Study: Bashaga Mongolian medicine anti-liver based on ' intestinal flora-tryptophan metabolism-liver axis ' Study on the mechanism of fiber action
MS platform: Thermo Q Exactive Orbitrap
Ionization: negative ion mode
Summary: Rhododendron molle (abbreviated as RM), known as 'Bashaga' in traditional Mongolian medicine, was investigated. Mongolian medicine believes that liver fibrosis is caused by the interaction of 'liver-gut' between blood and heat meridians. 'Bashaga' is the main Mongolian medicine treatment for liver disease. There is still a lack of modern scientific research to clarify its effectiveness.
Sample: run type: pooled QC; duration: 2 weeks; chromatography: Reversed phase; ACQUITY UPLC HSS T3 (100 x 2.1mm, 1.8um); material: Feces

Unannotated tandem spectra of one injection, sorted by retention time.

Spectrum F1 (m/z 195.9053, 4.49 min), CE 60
61.9869:20 103.9188:100 160.8411:48

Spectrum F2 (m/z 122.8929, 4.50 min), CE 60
54.3731:38 65.7982:41 90.5952:46 92.3404:100 92.3456:76 99.8001:45

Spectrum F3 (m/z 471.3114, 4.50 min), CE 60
96.9586:100 138.9515:45 213.1369:51 336.9858:63

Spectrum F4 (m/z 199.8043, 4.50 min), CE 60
50.0123:7 61.9869:17 162.8382:94 163.8876:7 164.8350:100

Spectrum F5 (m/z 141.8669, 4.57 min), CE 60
54.8877:73 78.4705:85 91.5906:75 92.3410:100

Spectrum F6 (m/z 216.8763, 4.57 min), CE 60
61.9869:68 62.9870:1 82.0896:2 122.8929:3 123.8931:2 124.8899:100

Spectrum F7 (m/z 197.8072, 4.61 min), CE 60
61.9868:22 103.9189:8 160.8412:38 162.8381:100

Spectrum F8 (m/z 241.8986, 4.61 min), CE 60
61.9869:20 103.9189:100 104.9194:2

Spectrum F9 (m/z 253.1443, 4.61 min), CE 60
96.8956:69 113.9273:77 153.7564:100 179.7404:86

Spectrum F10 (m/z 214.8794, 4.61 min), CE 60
61.9869:59 103.9191:1 122.8929:100 123.8933:1 144.0078:15

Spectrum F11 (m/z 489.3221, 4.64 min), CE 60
83.0487:75 166.2101:70 309.6800:85 430.4662:93 431.0141:100 489.3229:86

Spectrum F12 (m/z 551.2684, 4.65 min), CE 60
79.9558:100 83.0488:22 95.9507:24 96.9587:76 111.0233:15 123.0663:15 163.0055:16 169.1991:15 218.8388:14 389.0400:17 510.6515:14

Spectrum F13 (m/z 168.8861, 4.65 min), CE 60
61.9869:100 97.8377:4 122.8929:88

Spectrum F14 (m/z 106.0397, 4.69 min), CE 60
56.3111:43 65.0132:100 87.9237:70 95.9804:45 102.6331:51

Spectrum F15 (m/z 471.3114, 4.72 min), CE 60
61.9868:8 79.9558:14 96.9586:100 316.9219:8

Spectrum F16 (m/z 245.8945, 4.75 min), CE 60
57.8583:6 61.9869:100 63.8784:6 91.1534:7 105.7144:6 132.9408:6 227.2516:6

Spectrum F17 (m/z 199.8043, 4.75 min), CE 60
61.9868:13 77.0101:8 93.0229:8 106.9005:11 162.8380:100 164.8349:98

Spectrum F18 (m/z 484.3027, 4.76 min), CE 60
55.3360:1 61.9869:100 71.3512:2 84.5975:2 92.3430:2 98.4674:2 228.2299:2

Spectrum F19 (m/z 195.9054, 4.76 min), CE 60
61.9869:21 103.9188:100 104.9190:1 160.8411:38

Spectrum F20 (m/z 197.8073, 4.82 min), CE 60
60.8955:2 61.9870:17 103.9187:3 104.9195:3 160.8411:38 161.8410:3 162.8380:100 165.8529:2

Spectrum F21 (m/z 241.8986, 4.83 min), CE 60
61.9869:20 103.9188:100 104.9194:1

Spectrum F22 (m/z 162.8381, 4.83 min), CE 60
61.9870:100 68.9254:10 69.9201:8

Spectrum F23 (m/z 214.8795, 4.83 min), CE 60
61.9869:52 122.8928:100 123.8929:1 144.0079:9

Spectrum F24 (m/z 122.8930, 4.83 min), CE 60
50.4059:97 51.6694:84 51.9248:83 67.7756:92 82.9641:100 88.2792:95

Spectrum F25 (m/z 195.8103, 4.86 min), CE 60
61.9869:25 103.9188:100 160.8409:57 161.8420:1

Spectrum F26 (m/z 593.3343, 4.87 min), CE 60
61.9869:70 73.0932:88 109.8950:75 180.0113:90 185.0841:94 229.1479:97 272.6947:84 388.7039:90 394.3654:100 402.7293:85

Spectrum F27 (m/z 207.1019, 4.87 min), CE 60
61.9869:100 65.0413:8 70.9895:8 80.9976:8 147.1362:10 149.0596:18 177.0556:17 180.7844:9

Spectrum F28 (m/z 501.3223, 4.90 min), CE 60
61.1922:82 63.5314:92 85.5021:88 99.7719:93 128.3278:100

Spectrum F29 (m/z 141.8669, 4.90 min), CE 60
54.3973:82 55.2127:81 55.3002:100 56.9419:87 67.5776:84 71.6176:78 73.6692:85 103.7527:88 116.8572:88

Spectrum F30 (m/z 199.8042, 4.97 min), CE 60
52.1041:6 61.9868:9 71.2905:6 82.5574:6 92.3428:9 162.8384:97 164.8352:100

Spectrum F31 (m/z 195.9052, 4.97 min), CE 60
61.9870:20 103.9188:100 104.9194:2 160.8410:59 161.8420:1

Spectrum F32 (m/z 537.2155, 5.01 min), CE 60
50.9586:10 65.0483:13 79.9557:14 96.9586:100 236.1562:13 273.1436:11 391.2823:12 461.8848:12

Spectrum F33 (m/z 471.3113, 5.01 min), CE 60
81.0506:81 139.0699:100 149.9720:87 387.6703:96

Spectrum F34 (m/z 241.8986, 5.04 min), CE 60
61.9869:19 103.9188:100

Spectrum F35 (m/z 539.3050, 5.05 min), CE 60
79.9560:17 83.0486:10 95.9508:8 96.9586:100 136.0368:8 140.9704:8

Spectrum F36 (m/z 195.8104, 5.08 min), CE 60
61.9870:21 87.9241:1 103.9189:100 160.8411:46

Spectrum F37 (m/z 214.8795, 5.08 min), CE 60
61.9869:59 122.8929:100 123.8931:1 144.0079:15

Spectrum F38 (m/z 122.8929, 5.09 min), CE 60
52.9621:81 60.2910:100 78.7761:86 82.6134:99

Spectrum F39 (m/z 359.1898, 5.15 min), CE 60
79.9559:100

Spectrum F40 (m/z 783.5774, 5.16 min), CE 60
321.0287:22 389.0215:25 391.2861:100 448.2145:23

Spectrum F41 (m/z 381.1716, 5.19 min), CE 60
79.9559:100 80.9638:31 104.1037:7 139.1725:8 184.1570:7 303.0616:9

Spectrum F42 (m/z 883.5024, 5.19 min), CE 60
89.1246:59 151.0119:64 344.8747:63 520.9691:100 625.0375:66 763.0396:61

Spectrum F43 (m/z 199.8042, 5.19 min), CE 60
61.9869:9 158.9880:5 162.8381:83 164.8350:100

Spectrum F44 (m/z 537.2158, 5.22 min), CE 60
52.9524:2 55.9832:2 57.8965:2 79.9558:34 80.9636:6 95.9508:10 96.9586:100 160.1022:2 391.2859:5 410.8513:3 507.2452:4

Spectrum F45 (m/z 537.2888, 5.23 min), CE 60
79.9558:34 80.9637:7 95.9509:14 96.9586:100 98.9144:2 138.9695:2 369.7579:2 391.2877:10 400.3333:2 445.2058:11 507.2419:16 520.9498:2 537.2897:22

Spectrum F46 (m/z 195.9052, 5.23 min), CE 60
60.0283:1 61.9869:21 103.9188:91 160.8411:100

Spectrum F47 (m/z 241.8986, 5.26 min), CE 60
61.9869:21 103.9188:100 104.9191:2

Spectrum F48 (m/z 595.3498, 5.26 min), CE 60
59.0124:92 94.0647:26 95.0362:6 96.0802:12 106.0650:6 120.0810:8 122.0957:6 124.0754:34 134.0963:100 259.1813:9 316.0636:6 348.8643:6

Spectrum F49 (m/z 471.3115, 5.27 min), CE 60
69.0554:37 96.9585:100 159.2087:40 244.9364:45 247.0285:51 349.1210:42 397.3088:62 398.3848:52 406.2451:47

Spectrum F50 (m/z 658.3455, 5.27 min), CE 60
59.0345:2 61.9869:100 256.0960:2 370.4194:2 406.9146:2 408.0713:2 614.6373:2

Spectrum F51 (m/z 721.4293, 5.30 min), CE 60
57.2140:4 68.6217:4 78.9576:100 90.0657:5 92.3388:10 92.3446:21 152.4805:4 380.6317:6

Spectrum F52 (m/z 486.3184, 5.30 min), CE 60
61.9869:100 77.5774:5 79.5132:5 92.3387:9 92.3449:19 114.9302:5 233.3505:4 379.6232:6

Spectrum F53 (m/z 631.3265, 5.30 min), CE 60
55.9667:90 59.0125:97 148.0843:82 187.8963:76 269.0091:79 487.5634:86 508.7843:100 587.2891:88 622.8996:89

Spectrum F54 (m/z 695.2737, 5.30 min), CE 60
52.8882:19 64.7983:22 92.3396:100 92.3459:45 144.5634:24 249.9137:29 293.6708:25 333.6308:25

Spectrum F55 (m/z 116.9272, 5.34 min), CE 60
99.8789:3 99.9244:100 100.9244:7 116.9269:19

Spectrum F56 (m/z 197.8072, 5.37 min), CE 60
61.9868:11 85.0771:1 103.9184:2 160.8412:39 162.8381:100

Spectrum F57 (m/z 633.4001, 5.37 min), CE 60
50.5713:61 51.7396:53 59.5996:53 63.7744:55 65.3340:62 68.8290:58 75.0071:100 84.2656:55 102.0367:54 103.2475:55 130.4905:68 163.7870:69 204.9030:60

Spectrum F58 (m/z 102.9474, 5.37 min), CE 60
52.3403:62 70.6025:64 84.3448:74 84.3795:67 87.9242:98 91.0773:72 92.3416:100 96.7347:69

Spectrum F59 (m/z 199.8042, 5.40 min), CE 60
55.9948:4 61.9870:8 90.0371:4 162.8381:100 164.8350:83

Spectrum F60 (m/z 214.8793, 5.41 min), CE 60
58.0422:1 61.9869:62 76.8883:1 122.8929:100 144.0079:23

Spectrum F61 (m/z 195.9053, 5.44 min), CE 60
61.9869:19 103.9188:100 104.9194:1 160.8411:48

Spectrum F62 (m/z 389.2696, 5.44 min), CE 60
52.4987:24 54.8782:22 59.2142:23 68.1806:23 69.8010:25 71.5369:40 92.3448:46 170.1508:28 205.7868:26 276.5346:30 389.2676:100

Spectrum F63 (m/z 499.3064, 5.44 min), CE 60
53.9677:73 82.9650:75 263.7399:80 379.8384:93 445.2674:100

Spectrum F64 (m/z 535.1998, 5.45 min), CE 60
61.9869:73 65.9349:59 92.1108:68 102.1247:68 390.2702:88 477.4452:100

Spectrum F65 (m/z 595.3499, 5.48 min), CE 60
67.0720:76 255.2420:88 345.8974:86 354.0681:87 362.3597:100

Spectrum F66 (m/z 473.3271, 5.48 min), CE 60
50.8987:11 61.9870:100 63.0848:12 76.0137:12 83.0488:22 131.0021:13 297.8341:15

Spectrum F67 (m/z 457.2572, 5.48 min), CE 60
56.5929:46 59.3600:39 62.6782:37 79.9560:60 89.7993:44 92.3424:100 109.6181:51 117.0686:48 135.4064:47 178.6634:47 237.4220:43 343.1238:57

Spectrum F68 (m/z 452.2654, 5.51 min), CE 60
54.7046:16 61.9867:100 69.7160:15 75.0950:17 87.6155:20 92.3403:45 111.6632:18 126.7764:19 133.2889:19 152.7411:16 199.4322:20 343.1658:20

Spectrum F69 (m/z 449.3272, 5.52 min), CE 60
100.8691:92 263.2214:96 315.3247:100 367.9715:95

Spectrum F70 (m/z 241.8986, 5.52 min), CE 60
61.9869:20 103.9189:100

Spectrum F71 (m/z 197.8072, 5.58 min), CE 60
56.0496:2 61.9868:15 106.1405:3 111.9024:3 160.8409:39 162.8381:100

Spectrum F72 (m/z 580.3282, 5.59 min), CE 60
64.9200:13 97.8735:12 116.0492:100 144.0442:65 199.7782:16 202.2064:13 248.9576:15 251.2430:13

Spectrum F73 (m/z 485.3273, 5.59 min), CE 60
54.2285:22 57.3144:20 59.2587:21 62.5706:21 68.7554:21 78.9578:32 92.3441:100 99.3178:26 280.9925:24 327.0588:25

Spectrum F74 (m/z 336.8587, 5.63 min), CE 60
65.5905:85 92.3404:100 138.0660:89 254.3422:84

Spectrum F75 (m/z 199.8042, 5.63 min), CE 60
61.9868:8 93.0330:4 138.0334:4 162.8380:100 164.8348:80

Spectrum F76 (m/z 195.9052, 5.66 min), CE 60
61.9869:23 103.9188:100 104.9194:1 160.8410:71

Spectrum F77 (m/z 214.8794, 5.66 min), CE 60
61.9869:55 78.0140:1 103.9188:2 122.8929:100 144.0076:14 186.8962:1

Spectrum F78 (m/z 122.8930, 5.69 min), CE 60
55.0145:83 75.0172:83 87.9241:100

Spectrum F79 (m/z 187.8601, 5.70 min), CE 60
61.9869:100 64.9502:3 81.1112:3 99.9243:6 141.8670:53 159.8780:6

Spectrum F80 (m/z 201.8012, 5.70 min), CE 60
53.7263:7 60.3508:9 69.6767:7 79.1407:7 91.9958:9 92.3412:12 164.8349:100 166.8320:17

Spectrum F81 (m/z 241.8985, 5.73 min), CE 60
61.9869:18 103.9188:100

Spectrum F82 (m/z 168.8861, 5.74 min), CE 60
53.4477:4 54.1899:4 54.6449:5 61.9869:100 92.3439:6 122.8929:90 123.5077:5 138.6590:6 145.5280:6

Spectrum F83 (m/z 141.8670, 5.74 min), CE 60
50.0533:83 58.7032:73 59.1234:86 92.3435:100 111.0612:84

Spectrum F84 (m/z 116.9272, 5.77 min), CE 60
54.0588:1 56.0393:1 99.9244:100 100.9246:11 109.9530:2 116.9272:14

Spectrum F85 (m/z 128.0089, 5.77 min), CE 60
51.3183:47 62.3513:51 81.6806:55 84.4046:53 92.3423:100

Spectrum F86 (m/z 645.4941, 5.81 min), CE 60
61.9869:98 169.9659:100 520.2007:88 520.9793:84

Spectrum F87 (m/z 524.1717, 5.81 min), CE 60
78.9576:100 249.0121:10 417.8990:11 496.9023:11 520.9047:12

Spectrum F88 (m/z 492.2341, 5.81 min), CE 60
78.9574:100 79.9556:16 328.8227:19 365.3270:20 450.0279:20

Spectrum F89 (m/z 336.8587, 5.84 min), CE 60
82.2847:76 102.5647:100 150.0871:94

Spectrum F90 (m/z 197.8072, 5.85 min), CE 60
61.9868:15 71.9245:3 160.8407:38 162.8379:100

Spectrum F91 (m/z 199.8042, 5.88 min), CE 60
61.9869:6 65.9512:3 162.8380:100 164.8353:81
